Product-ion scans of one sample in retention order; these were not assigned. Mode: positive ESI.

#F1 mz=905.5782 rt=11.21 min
s (50-100%): [905.5764]
m (15-50%): [628.2849	627.2808	626.2734	567.2599]
w (0-15%): [903.5538	903.1069	902.5981	902.1008	901.5914	630.2834	629.2869	569.2657	568.2631	175.1316	117.0919	108.0849]

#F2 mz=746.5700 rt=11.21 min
s (50-100%): [575.5036]
m (15-50%): [621.4830	576.5071	148.9966]
w (0-15%): [743.4623	623.4978	622.4896	620.4713	619.4730	601.5106	600.5036	599.5084	577.5093	574.4888	573.4877	421.2693	337.2725	313.2722	239.2348	183.0420	167.0073	95.0873]

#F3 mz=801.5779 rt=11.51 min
s (50-100%): [101.0709]
m (15-50%): [799.4832	575.5010	184.0724]
w (0-15%): [674.6229	613.5138	599.5020	597.4979	576.5042	549.4893	337.1659	183.0432	125.0806	102.0728	101.0459]

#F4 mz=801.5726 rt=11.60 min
s (50-100%): [101.0706]
m (15-50%): [799.4806	575.4998]
w (0-15%): [613.5204	601.5294	599.5135	597.4865	576.4962	549.4798	184.0722	124.0875	102.0744	100.0742]

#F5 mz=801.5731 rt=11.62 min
s (50-100%): [101.0708]
m (15-50%): [799.4861	184.0733]
w (0-15%): [785.5917	784.5820	743.4536	619.4715	613.5165	601.5218	599.4965	597.4826	576.5069	575.5103	263.2382	262.2532	147.1152	146.9824	102.0760]

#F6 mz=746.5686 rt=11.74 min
s (50-100%): [623.5003	575.5028	148.9967]
m (15-50%): [621.4878	601.5185	576.5062]
w (0-15%): [624.5045	622.4866	619.4698	602.5258	600.4995	599.5053	577.5068	573.4890	467.2534	465.2404	337.2728	313.2729	263.2368	183.0416	167.0080	95.0852]

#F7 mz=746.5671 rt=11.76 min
s (50-100%): [623.5023	575.5027	148.9964]
m (15-50%): [624.5046	621.4858	601.5179	576.5044]
w (0-15%): [622.4885	619.4703	602.5236	600.5021	599.5038	577.5129	573.4882	467.2529	465.2369	337.2721	313.2736	239.2410	183.0422	167.0065	109.1003]

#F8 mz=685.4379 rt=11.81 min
s (50-100%): [685.4366]
w (0-15%): [643.4809]

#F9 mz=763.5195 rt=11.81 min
s (50-100%): [575.5039	101.0712]
m (15-50%): [576.5068]
w (0-15%): [761.5132	663.4492	636.4996	635.5033	577.5107	575.3978	574.4996	337.2754	313.2752	264.2373	263.2340	239.2403	183.0412	148.9973	109.1004	102.0740	98.0717	97.0764	95.0863]

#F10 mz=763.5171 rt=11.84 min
s (50-100%): [101.0709]
m (15-50%): [576.5090	575.5025]
w (0-15%): [761.5082	607.3923	577.5128	313.2741	183.0408	148.9976	102.0742	98.0699]

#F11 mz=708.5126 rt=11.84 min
s (50-100%): [663.4543	607.3911	551.3293	495.2675]
m (15-50%): [664.4589	608.3953	552.3312	496.2709]
w (0-15%): [708.5110	665.4589	609.3986	553.3347	497.2794	440.2050	439.2062]

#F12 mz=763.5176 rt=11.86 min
s (50-100%): [575.5028	101.0709]
m (15-50%): [576.5055]
w (0-15%): [761.5046	760.5984	663.4559	635.5006	577.5133	551.3290	313.2751	239.2377	183.0402	149.0001	102.0729	98.0710	95.0837]

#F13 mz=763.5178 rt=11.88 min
s (50-100%): [576.5062	575.5051]
m (15-50%): [101.0710]
w (0-15%): [761.6019	761.5086	760.5909	636.5034	635.5063	577.5092	339.1658	337.2651	313.2712	263.2396	239.2370	183.0424	175.1497	149.1286	148.9976	123.1177	98.0711	97.1042	95.0866]

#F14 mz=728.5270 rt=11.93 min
s (50-100%): [601.5190]
m (15-50%): [725.5000	602.5229	599.4993	148.9969]
w (0-15%): [726.5059	724.4974	685.4313	603.5220	600.5064	598.4847	577.5119	576.5062	339.2874	337.2730	265.2511	264.2413	263.2387	183.0416	121.0999	109.1000	95.0856]

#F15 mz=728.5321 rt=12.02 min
s (50-100%): [601.5183]
m (15-50%): [725.5005	602.5229	599.4977	148.9973]
w (0-15%): [726.4988	724.5007	603.5242	600.5040	598.4846	577.5092	339.2868	337.2739	265.2505	263.2367	183.0425	167.0067	149.9997	149.1318	135.1168	123.1160	95.0856]

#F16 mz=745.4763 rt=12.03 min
s (50-100%): [623.5007	148.9967]
m (15-50%): [745.4763	624.5041	621.4830	601.5198	576.5064	575.5034]
w (0-15%): [743.4589	622.4905	619.4696	617.4568	602.5236	600.5025	599.4986	573.4871	469.2672	467.2482	465.2321	313.2737	263.2364	167.0064]

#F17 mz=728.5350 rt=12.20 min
s (50-100%): [601.5186]
m (15-50%): [725.5009	602.5222	599.4967	148.9972]
w (0-15%): [726.5103	603.5247	600.4970	598.4896	577.5104	576.5126	339.2889	337.2740	265.2550	263.2370	183.0423	151.0018	150.0005	137.1337	121.0991	109.1020	95.0853]

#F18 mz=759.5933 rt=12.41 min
s (50-100%): [759.5855	575.5049	337.1665]
m (15-50%): [757.5735	756.9961	756.5579	756.4589	576.5055	573.4884	351.2104	339.1620	148.9969]
w (0-15%): [757.4567	637.4833	635.4973	613.5194	353.2295	349.2031	338.1676	189.0054	183.0433	174.9907]

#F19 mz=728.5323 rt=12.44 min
s (50-100%): [601.5193]
m (15-50%): [725.4979	602.5217	599.5000	148.9963]
w (0-15%): [726.5058	725.1445	724.4947	603.5269	600.5079	598.4883	577.5098	576.5087	339.2899	337.2687	265.2520	263.2339	183.0427	155.0111	123.1172	109.1002	95.0866]

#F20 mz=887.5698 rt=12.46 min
s (50-100%): [887.5692]
w (0-15%): [885.5490	827.5664	611.2413	609.2674	594.2814	594.2442	593.2775	593.2461	592.2620	591.2629	575.2651	534.2549]

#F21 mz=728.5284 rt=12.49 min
s (50-100%): [601.5189]
m (15-50%): [725.4985	602.5204	599.4991	148.9966]
w (0-15%): [726.5046	725.1470	724.5063	603.5278	600.5042	598.4928	577.5056	576.5041	339.2888	337.2731	265.2530	263.2344	183.0403	149.1327	109.1012	95.0862	81.0719]

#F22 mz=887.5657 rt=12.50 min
s (50-100%): [611.2521	593.2400]
m (15-50%): [887.5712	612.2538	594.2413]
w (0-15%): [885.5393	884.5297	873.5243	872.5397	871.5358	723.4901	613.2666	610.2354	609.2695	595.2600	593.1283	562.2151	561.2144	550.2209	534.2241	533.2169	517.2325]

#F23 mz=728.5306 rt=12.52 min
s (50-100%): [601.5184]
m (15-50%): [725.4982	602.5234	599.4952	148.9965]
w (0-15%): [726.5683	726.5005	725.8250	725.1479	724.4995	603.5240	600.5065	598.4888	577.5102	576.5038	339.2888	337.2736	265.2524	263.2395	247.2424	183.0407	95.0858]

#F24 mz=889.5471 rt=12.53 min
s (50-100%): [593.2390]
m (15-50%): [889.5504	612.2538	611.2484	594.2443	533.2174]
w (0-15%): [887.5508	886.5486	872.5325	871.5639	723.4982	613.2559	610.2402	596.2532	595.2412	592.2248	561.2216	552.2383	551.2275	550.2422	535.2279	534.2246]

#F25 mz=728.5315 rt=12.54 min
s (50-100%): [601.5206]
m (15-50%): [725.4971	602.5208	599.4974	148.9970]
w (0-15%): [726.4980	725.8146	725.5914	725.1521	724.4955	603.5273	600.5013	598.4856	577.5094	576.5124	339.2880	337.2739	265.2529	263.2378	247.2418	183.0424	109.1003]

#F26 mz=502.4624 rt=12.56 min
s (50-100%): [106.0648]
w (0-15%): [457.2790	107.0650]

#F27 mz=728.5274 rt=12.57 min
s (50-100%): [601.5201]
m (15-50%): [725.4970	602.5228	599.4962	148.9966]
w (0-15%): [726.5051	726.1478	725.8222	725.5801	725.1403	724.4980	603.5264	600.5055	598.4887	577.5098	340.2913	339.2932	337.2734	265.2543	263.2362	183.0424	135.1163]

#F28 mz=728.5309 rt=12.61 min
s (50-100%): [601.5186]
m (15-50%): [725.4985	602.5204	599.4966	148.9975]
w (0-15%): [726.5005	726.1608	725.8197	725.1497	724.4934	603.5248	600.5028	598.4845	597.4859	577.5066	576.5054	339.2878	337.2722	265.2522	263.2365	183.0420	95.0869]

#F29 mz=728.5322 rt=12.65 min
s (50-100%): [601.5195]
m (15-50%): [725.4969	602.5268	599.4977	339.2903	148.9964]
w (0-15%): [726.5023	726.1578	725.8315	724.5088	603.5272	600.5007	598.4915	577.5131	576.5024	337.2758	265.2493	263.2376	183.0403	123.1167	109.0997	95.0856]

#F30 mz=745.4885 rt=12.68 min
s (50-100%): [623.4993	148.9968]
m (15-50%): [602.5229	601.5200	575.5022]
w (0-15%): [743.4628	624.5004	622.4930	621.4837	617.4526	600.5052	599.5034	595.4694	576.5134	469.2673	467.2527	465.2350	189.0900	167.0083	121.1036	109.0973	95.0841]

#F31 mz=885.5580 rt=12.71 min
s (50-100%): [885.5536]
m (15-50%): [611.2509]
w (0-15%): [883.5470	826.5375	825.5385	612.2510	610.2407	609.2735	605.2328	594.2527	593.2332	575.2564	551.2274	550.2570	549.2474	533.2118]

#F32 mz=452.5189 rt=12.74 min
s (50-100%): [452.5184]
w (0-15%): [450.2076	187.0353]

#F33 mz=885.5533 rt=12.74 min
s (50-100%): [885.5516]
m (15-50%): [883.5383]
w (0-15%): [612.2650	611.2529	609.2738	607.2490	606.2469	605.2411	593.2421	551.2294]

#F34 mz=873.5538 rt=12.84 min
s (50-100%): [873.5527	595.2554]
m (15-50%): [596.2576	594.2496	593.2768	536.2385	535.2337]
w (0-15%): [871.5739	597.2635	595.1524	592.2701	537.2441	533.2540]

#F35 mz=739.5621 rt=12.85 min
s (50-100%): [739.5637]
m (15-50%): [331.1883]
w (0-15%): [737.5471	737.4798	736.4622	617.4559	613.5143	612.4760	611.4623	601.5163	599.5028	597.4828	596.4866	595.4686	465.2334	332.1905	331.1449	329.1828	329.1523	319.2242	313.1737	148.9970]

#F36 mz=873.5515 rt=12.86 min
s (50-100%): [873.5535	595.2545]
m (15-50%): [596.2583	594.2474	593.2768	535.2333]
w (0-15%): [871.5732	845.5512	598.2681	597.2601	595.1409	592.2659	537.2393	536.2335	534.2556	533.2554]

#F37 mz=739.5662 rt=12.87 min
s (50-100%): [739.5652	331.1880]
w (0-15%): [737.5486	737.4753	736.4818	617.4537	613.5242	613.4792	612.4712	611.4612	601.5148	600.5123	599.4999	595.4756	332.1920	329.1738	319.2201	263.2391	164.9728	148.9973]

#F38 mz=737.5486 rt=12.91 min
s (50-100%): [737.5452	329.1704]
w (0-15%): [735.5857	735.4538	611.4628	610.4897	609.4838	599.5043	595.4808	332.1919	331.1816	330.1722	317.2029	148.9967]

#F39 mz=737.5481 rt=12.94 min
s (50-100%): [737.5474	329.1717]
w (0-15%): [735.4914	735.4488	613.5252	611.4694	609.4832	599.5013	331.1822	330.1762	148.9972]

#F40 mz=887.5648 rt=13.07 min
s (50-100%): [887.5665	609.2692]
m (15-50%): [885.5541	610.2744	608.2595	607.2527	606.2485	591.2573	549.2477	548.2374	547.2355	531.2382]
w (0-15%): [884.5508	857.5565	723.4944	611.2756	605.2434	592.2572	579.2658	550.2527	532.2456	166.0963]

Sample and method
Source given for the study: food metagenome
Acquired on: maXis
Preparation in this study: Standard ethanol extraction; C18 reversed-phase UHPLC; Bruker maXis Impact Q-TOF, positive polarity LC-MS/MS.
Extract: ethanol
Method: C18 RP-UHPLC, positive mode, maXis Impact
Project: GFOP - Food - Plate12 fruit vegetable
Accession: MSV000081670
